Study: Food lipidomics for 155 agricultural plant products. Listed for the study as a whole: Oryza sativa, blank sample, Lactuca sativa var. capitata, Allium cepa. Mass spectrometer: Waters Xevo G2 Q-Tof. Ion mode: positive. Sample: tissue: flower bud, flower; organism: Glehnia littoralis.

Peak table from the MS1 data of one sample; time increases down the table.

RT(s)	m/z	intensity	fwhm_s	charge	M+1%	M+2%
662	1160.088	4.5e2	1	-	-	-
662	1020.906	3.5e2	4	-	-	-
662	995.891	5.3e2	3	-	-	-
662	219.175	2.7e2	2	-	-	-
663	900.794	7.0e2	2	-	-	-
663	183.153	6.9e2	2	-	-	-
663	301.218	5.9e2	5	-	-	-
663	692.527	4.3e2	8	-	-	-
663	784.581	3.6e2	2	-	-	-
663	1248.059	3.0e2	2	-	-	-
663	1002.934	7.5e2	1	-	-	-
663	1043.967	4.1e2	2	-	-	-
663	718.529	4.1e2	3	-	-	-
663	1059.952	3.3e2	2	-	-	-
663	1036.967	2.5e2	3	-	-	-
663	994.926	1.1e3	4	-	-	-
663	902.817	1.0e3	8	-	-	-
663	199.168	4.7e2	2	-	-	-
663	279.155	3.9e2	2	-	-	-
663	1056.976	1.1e3	3	-	-	-
663	1084.990	6.5e2	1	1	48	-
663	782.577	5.2e2	2	-	-	-
663	217.052	3.7e2	3	-	-	-
663	1131.005	3.6e2	2	-	-	-
663	1053.974	2.9e2	2	-	-	-
664	976.930	6.2e2	6	1	90	32
664	129.104	4.1e2	5	-	-	-
664	715.494	3.0e2	2	-	-	-
664	901.804	6.1e2	6	-	-	-
664	125.108	6.0e2	3	-	-	-
664	871.579	5.3e2	2	-	-	-
664	996.929	4.3e2	2	-	-	-
664	1002.915	3.5e2	2	-	-	-
664	1042.967	6.9e2	7	-	-	-
664	995.953	5.9e2	3	-	-	-
664	169.131	5.8e2	2	-	-	-
664	717.515	4.6e2	2	-	-	-
664	209.081	2.7e2	4	-	-	-
664	207.161	2.6e2	2	-	-	-
664	760.586	2.5e2	3	-	-	-
665	716.531	7.4e2	5	-	-	-
665	1019.917	3.4e2	3	-	-	-
665	128.107	5.6e2	3	-	-	-
665	1083.003	3.0e2	2	-	-	-
665	944.850	2.7e2	1	-	-	-
665	899.786	2.5e2	1	-	-	-
665	149.023	1.3e3	5	-	-	-
665	188.960	5.9e2	6	-	-	-
665	114.094	5.7e2	1	-	-	-
665	1185.081	3.5e2	4	-	-	-
665	1046.931	2.7e2	1	-	-	-
665	183.147	8.3e2	1	-	-	-
665	427.369	6.0e2	7	-	-	-
666	190.954	8.5e2	2	-	-	-
666	690.509	7.5e2	4	-	-	-
666	976.920	9.0e2	2	1	30	-
666	1017.966	8.3e2	1	-	-	-
666	392.296	6.0e2	1	-	-	-
666	994.925	5.1e2	2	-	-	-
666	207.159	4.2e2	8	-	-	-
666	206.154	3.3e2	1	-	-	-
666	147.926	9.0e2	1	-	-	-
666	1042.979	4.6e2	2	-	-	-
666	338.341	3.6e2	4	-	-	-
667	1040.968	1.9e3	3	-	-	-
667	1041.950	1.3e3	2	-	-	-
667	199.172	3.7e2	4	-	-	-
667	902.839	6.4e2	2	-	-	-
667	718.528	4.4e2	3	-	-	-
667	719.447	2.5e2	3	-	-	-
667	1081.974	3.3e2	2	-	-	-
667	717.523	2.9e2	3	-	-	-
667	156.113	2.6e2	4	-	-	-
667	190.958	8.0e2	10	-	-	-
667	692.528	6.6e2	2	-	-	-
667	898.782	4.4e2	2	-	-	-
667	114.089	2.8e2	2	-	-	-
668	1040.957	1.5e3	7	1	100	-
668	1016.962	6.7e2	3	-	-	-
668	151.128	5.6e2	1	-	-	-
668	171.149	4.8e2	3	-	-	-
668	901.836	4.4e2	2	-	-	-
668	989.955	2.9e2	2	-	-	-
668	716.551	4.4e2	1	-	-	-
668	1185.094	3.5e2	1	-	-	-
668	129.098	2.7e2	3	-	-	-
668	170.128	1.2e3	9	-	-	-
668	714.510	1.0e3	3	-	-	-
669	994.951	6.1e2	3	-	-	-
669	1042.967	5.3e2	5	-	-	-
669	760.585	4.0e2	4	-	-	-
669	129.108	2.7e2	2	-	-	-
669	167.032	5.1e2	5	-	-	-
669	942.823	3.1e2	3	-	-	-
669	219.175	2.6e2	4	-	-	-
669	758.581	4.3e2	2	-	-	-
669	139.122	4.0e2	2	-	-	-
669	695.450	3.0e2	2	-	-	-
670	169.133	1.4e3	2	-	-	-
670	156.138	3.5e2	3	-	-	-
670	782.571	3.3e2	2	-	-	-
670	1211.104	2.6e2	2	-	-	-
670	241.207	2.6e2	4	-	-	-
670	118.086	2.6e2	6	-	-	-
670	171.152	4.0e2	3	-	-	-
670	155.117	3.9e2	2	-	-	-
671	902.813	6.0e2	3	-	-	-
671	898.795	4.7e2	3	-	-	-
671	151.123	3.3e2	4	-	-	-
671	198.161	2.8e2	2	-	-	-
671	207.154	2.7e2	4	-	-	-
671	1082.983	3.7e2	2	-	-	-
671	209.085	4.2e2	1	-	-	-
671	1044.979	6.7e2	7	-	-	-
671	338.348	3.7e2	2	-	-	-
671	1043.949	3.4e2	2	-	-	-
671	1041.998	3.3e2	2	-	-	-
671	715.524	2.8e2	2	-	-	-
672	188.958	8.7e2	5	-	-	-
672	111.095	4.6e2	4	-	-	-
672	575.503	3.4e2	3	-	-	-
672	1046.000	2.9e2	3	-	-	-
672	1067.052	2.9e2	3	-	-	-
672	217.053	2.9e2	3	-	-	-
672	171.143	2.8e2	2	-	-	-
672	301.218	5.2e2	4	-	-	-
672	118.085	4.3e2	1	-	-	-
672	1005.934	2.8e2	2	-	-	-
672	183.146	3.5e2	1	-	-	-
672	1005.971	2.6e2	3	-	-	-
673	114.092	5.0e2	1	-	-	-
673	900.803	1.0e3	7	-	-	-
673	139.125	5.0e2	3	-	-	-
673	758.569	4.1e2	2	-	-	-
673	129.106	3.0e2	4	-	-	-
673	715.500	6.5e2	3	-	-	-
673	1043.968	3.9e2	3	-	-	-
673	1045.971	3.2e2	1	-	-	-
674	427.369	5.1e2	2	-	-	-
674	167.037	3.4e2	7	-	-	-
674	760.574	2.5e2	4	-	-	-
674	902.832	6.8e2	4	1	64	-
674	716.523	6.2e2	3	1	64	-
674	1004.931	6.1e2	3	-	-	-
674	1028.963	4.8e2	3	1	81	-
674	964.941	3.8e2	2	1	51	-
674	149.931	1.3e3	13	-	-	-
674	151.126	2.5e2	3	-	-	-
675	1004.950	7.1e2	9	-	-	-
675	171.149	6.8e2	2	-	-	-
675	125.108	5.5e2	8	-	-	-
675	1031.967	4.2e2	2	-	-	-
675	139.121	4.0e2	6	-	-	-
675	1194.117	3.9e2	4	-	-	-
675	165.129	3.7e2	3	-	-	-
675	717.539	3.3e2	2	-	-	-
675	171.133	3.3e2	3	-	-	-
675	697.490	2.6e2	4	-	-	-
676	1067.970	7.7e2	2	-	-	-
676	954.885	5.3e2	1	-	-	-
676	1067.019	3.5e2	3	-	-	-
676	902.812	8.8e2	4	-	-	-
676	990.940	6.6e2	3	-	-	-
676	954.901	5.3e2	5	1	60	-
676	1029.937	5.1e2	1	-	-	-
676	697.475	3.5e2	4	-	-	-
676	1066.994	1.1e3	2	1	28	-
676	1045.006	3.6e2	3	-	-	-
676	964.949	3.1e2	2	-	-	-
676	692.536	3.0e2	3	-	-	-
677	1004.975	4.8e2	6	-	-	-
677	577.517	2.7e2	3	-	-	-
677	427.377	8.5e2	5	-	-	-
677	876.794	3.3e2	3	-	-	-
677	209.083	2.7e2	4	-	-	-
677	170.129	1.3e3	12	-	-	-
677	188.960	6.5e2	8	-	-	-
677	1007.906	4.5e2	4	-	-	-
677	118.086	3.6e2	2	-	-	-
677	692.520	3.4e2	5	-	-	-
677	1030.969	3.0e2	2	-	-	-
677	964.931	2.9e2	2	-	-	-
678	784.592	7.2e2	2	-	-	-
678	125.105	6.2e2	2	-	-	-
678	716.531	5.4e2	2	-	-	-
678	1004.929	5.0e2	1	-	-	-
678	183.149	4.0e2	2	-	-	-
678	301.202	2.9e2	2	-	-	-
678	695.464	2.8e2	4	-	-	-
678	715.514	2.8e2	2	-	-	-
678	139.123	2.7e2	4	-	-	-
678	991.942	9.6e2	2	-	-	-
678	1028.971	4.3e2	2	-	-	-
678	1006.888	5.2e2	3	-	-	-
678	898.755	2.9e2	2	-	-	-
678	1066.961	8.6e2	3	-	-	-
678	155.122	3.1e2	1	-	-	-
679	1067.987	8.0e2	3	-	-	-
679	207.159	6.9e2	3	-	-	-
679	1068.962	6.1e2	1	-	-	-
